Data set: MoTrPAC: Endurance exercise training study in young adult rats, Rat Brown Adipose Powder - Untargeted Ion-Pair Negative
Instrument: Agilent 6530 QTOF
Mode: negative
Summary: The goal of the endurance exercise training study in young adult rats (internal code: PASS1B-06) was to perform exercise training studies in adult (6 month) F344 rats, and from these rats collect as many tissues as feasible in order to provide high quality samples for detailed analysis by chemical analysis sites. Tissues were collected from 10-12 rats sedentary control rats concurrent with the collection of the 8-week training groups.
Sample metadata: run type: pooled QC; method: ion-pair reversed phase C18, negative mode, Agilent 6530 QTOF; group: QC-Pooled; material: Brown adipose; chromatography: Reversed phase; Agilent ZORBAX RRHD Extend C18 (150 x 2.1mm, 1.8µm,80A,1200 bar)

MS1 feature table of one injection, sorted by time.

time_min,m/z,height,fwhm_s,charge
9.30,1044.693,2.9e3,4,-
9.30,979.160,2.7e3,11,-
9.31,676.063,9.6e3,6,1
9.31,163.937,7.0e3,7,-
9.31,295.006,5.8e3,6,-
9.31,1120.116,4.5e3,5,1
9.31,506.041,3.9e3,6,-
9.31,909.082,3.8e3,4,-
9.31,528.023,3.7e3,6,-
9.31,322.044,2.6e3,5,-
9.33,846.156,1.0e4,5,1
9.33,1057.191,9.1e3,5,1
9.33,635.121,5.2e3,5,-
9.33,868.139,2.5e3,3,-
9.35,698.117,6.6e3,5,1
9.35,1009.100,6.2e3,5,1
9.35,837.087,6.1e3,4,1
9.35,1048.123,4.5e3,4,-
9.35,1026.141,4.3e3,4,1
9.36,820.048,5.5e3,4,-
9.36,626.051,4.6e3,6,-
9.36,987.120,4.4e3,5,1
9.36,1179.193,3.2e3,3,-
9.36,689.047,2.9e3,4,-
9.36,1031.081,2.5e3,4,-
9.38,1131.102,1.1e4,5,1
9.38,133.014,1.0e4,6,-
9.38,622.069,6.1e3,6,1
9.38,1153.085,4.8e3,5,1
9.38,1170.124,4.5e3,5,1
9.38,1050.127,4.3e3,9,1
9.38,289.018,4.1e3,4,-
9.38,650.030,2.6e3,9,-
9.38,1072.109,2.5e3,9,-
9.38,1192.105,2.3e3,4,-
9.40,861.074,6.6e3,10,1
9.40,817.110,4.5e3,8,1
9.40,672.007,3.4e3,8,1
9.40,217.992,2.9e3,6,-
9.41,706.001,4.9e3,6,-
9.41,953.138,3.3e3,7,1
9.43,691.052,1.1e4,7,1
9.43,707.015,6.7e3,7,1
9.43,798.012,4.3e3,7,1
9.43,704.042,3.5e3,7,-
9.43,644.030,3.0e3,8,1
9.43,726.031,2.9e3,6,-
9.45,1142.118,3.8e3,5,1
9.45,710.058,3.1e3,9,1
9.46,614.129,3.3e3,5,-
9.46,524.113,3.3e3,5,-
9.46,1164.102,2.4e3,4,-
9.46,791.993,2.3e3,8,-
9.48,386.033,3.2e3,6,-
9.50,174.041,9.7e3,6,1
9.50,259.018,5.5e3,6,-
9.50,782.144,3.9e3,9,1
9.50,663.086,3.0e3,6,-
9.51,698.123,6.3e3,6,1
9.53,633.126,3.4e3,13,1
9.55,673.052,8.0e3,6,1
9.55,217.003,3.6e3,22,-
9.55,821.091,3.3e3,6,1
9.55,695.033,3.2e3,6,1
9.55,610.058,3.1e3,6,1
9.55,799.109,3.1e3,6,-
9.55,141.017,3.0e3,14,-
9.56,161.913,2.3e3,12,-
9.58,467.091,5.7e3,6,1
9.58,431.033,2.2e3,13,-
9.60,703.062,3.5e3,6,-
9.60,225.927,2.3e3,11,-
9.61,143.991,2.4e3,12,-
9.61,640.066,2.4e3,7,-
9.63,749.191,4.5e3,5,1
9.65,750.002,7.2e3,7,1
9.65,791.081,6.4e3,8,1
9.65,834.979,3.6e3,7,-
9.65,576.074,2.5e3,6,1
9.65,813.064,2.5e3,6,1
9.66,1183.081,5.7e3,5,1
9.66,659.008,4.7e3,7,1
9.66,1155.085,3.2e3,5,1
9.66,662.049,3.1e3,6,-
9.66,905.129,3.0e3,7,1
9.66,1177.067,2.8e3,6,1
9.66,834.088,2.7e3,4,1
9.68,788.068,9.3e3,5,1
9.68,682.128,9.0e3,11,1
9.68,810.050,4.6e3,5,1
9.68,687.049,4.3e3,6,1
9.68,832.032,2.7e3,4,1
9.68,656.032,2.4e3,7,-
9.70,1001.089,1.0e4,5,1
9.70,1023.070,6.9e3,5,1
9.70,1045.054,2.5e3,5,-
9.70,228.996,2.4e3,5,-
9.70,135.030,2.3e3,7,-
9.71,160.044,7.4e3,4,1
9.71,526.995,4.5e3,6,1
9.71,245.023,4.3e3,5,-
9.71,115.004,3.7e3,5,-
9.71,242.047,2.7e3,6,-
9.71,207.014,2.6e3,7,-
9.73,464.000,3.4e3,5,-
9.73,678.096,3.2e3,5,-
9.73,962.064,2.9e3,5,-
9.75,487.973,3.0e3,5,-
9.76,184.986,4.6e3,6,-
9.76,137.038,3.7e3,4,-
9.78,764.051,1.1e4,4,1
9.78,59.015,6.3e3,13,-
9.78,369.277,4.3e3,8,1
9.78,928.064,3.9e3,4,-
9.78,953.104,3.6e3,4,1
9.78,457.016,3.5e3,4,-
9.78,379.072,3.4e3,5,-
9.78,849.028,3.2e3,5,-
9.78,697.148,3.0e3,12,1
9.78,326.194,3.0e3,22,-
9.78,1185.091,2.8e3,6,-
9.78,1100.159,2.3e3,3,-
9.80,862.018,1.2e4,5,1
9.80,195.993,4.9e3,4,-
9.80,477.039,3.2e3,3,-
9.80,282.954,2.3e3,4,-
9.80,426.021,2.3e3,9,-
9.81,1057.952,1.2e4,4,1
9.81,216.910,4.8e3,5,-
9.81,1177.900,3.5e3,3,-
9.81,1079.936,3.2e3,4,-
9.81,575.007,3.0e3,5,-
9.81,539.986,2.5e3,4,-
9.81,456.808,2.4e3,4,-
9.83,670.049,5.7e3,4,1
9.83,336.860,4.3e3,4,-
9.85,1001.985,6.8e3,4,1
9.85,860.051,3.7e3,5,-
9.85,1099.951,2.9e3,4,-
9.85,1017.964,2.5e3,5,-
9.85,1121.935,2.2e3,4,-
9.86,194.928,1.1e4,7,-
9.86,904.017,7.1e3,5,1
9.86,760.071,4.6e3,5,1
9.86,800.036,3.0e3,4,1
9.88,696.144,8.1e3,14,-
9.88,806.050,6.6e3,5,1
9.88,1124.064,4.9e3,4,-
9.88,725.099,3.1e3,6,1
9.88,436.957,2.9e3,6,-
9.88,424.126,2.2e3,5,-
9.90,662.103,7.4e3,6,1
9.90,1026.097,7.0e3,4,1
9.90,1189.114,7.0e3,4,1
9.90,771.077,4.2e3,5,1
9.90,540.055,3.5e3,8,1
9.91,545.973,8.1e3,6,-
9.91,1135.111,7.0e3,6,1
9.91,973.001,6.9e3,6,-
9.91,1129.095,3.8e3,6,1
9.91,994.984,3.5e3,5,1
9.91,951.020,3.1e3,6,1
9.91,1169.097,2.4e3,9,-
9.93,788.001,7.3e3,6,1
9.93,1193.048,6.8e3,5,1
9.93,657.058,4.4e3,7,1
9.93,969.099,4.1e3,6,1
9.93,1089.129,4.0e3,6,1
9.93,905.963,3.8e3,6,1
9.93,637.058,3.4e3,7,1
9.93,525.948,2.6e3,6,-
9.95,1021.091,8.6e3,6,1
9.95,441.041,5.2e3,7,-
9.95,594.062,5.0e3,6,1
9.95,526.966,4.3e3,7,-
9.95,891.004,4.3e3,7,1
9.95,868.070,2.6e3,6,-
9.95,1043.072,2.4e3,6,1
9.96,918.997,5.1e3,6,1
9.96,530.008,4.5e3,8,1
9.96,980.930,3.3e3,6,1
9.96,773.085,2.8e3,9,-
9.96,978.933,2.3e3,6,1
9.96,912.983,2.3e3,6,1
9.96,869.048,2.2e3,8,-
9.98,780.035,5.6e3,6,1
9.98,617.960,3.1e3,16,-
9.99,353.004,4.8e3,6,-
9.99,662.013,3.7e3,5,1
9.99,553.903,3.3e3,7,-
9.99,673.969,3.1e3,7,1
9.99,376.118,2.2e3,6,-
10.01,640.031,7.3e3,5,1
10.01,405.072,2.2e3,6,-
10.03,405.028,3.4e3,5,-
10.03,435.958,2.5e3,6,-
10.04,805.144,4.8e3,7,1
10.04,275.997,3.7e3,7,-
10.04,298.070,2.9e3,6,-
10.04,297.979,2.6e3,8,-
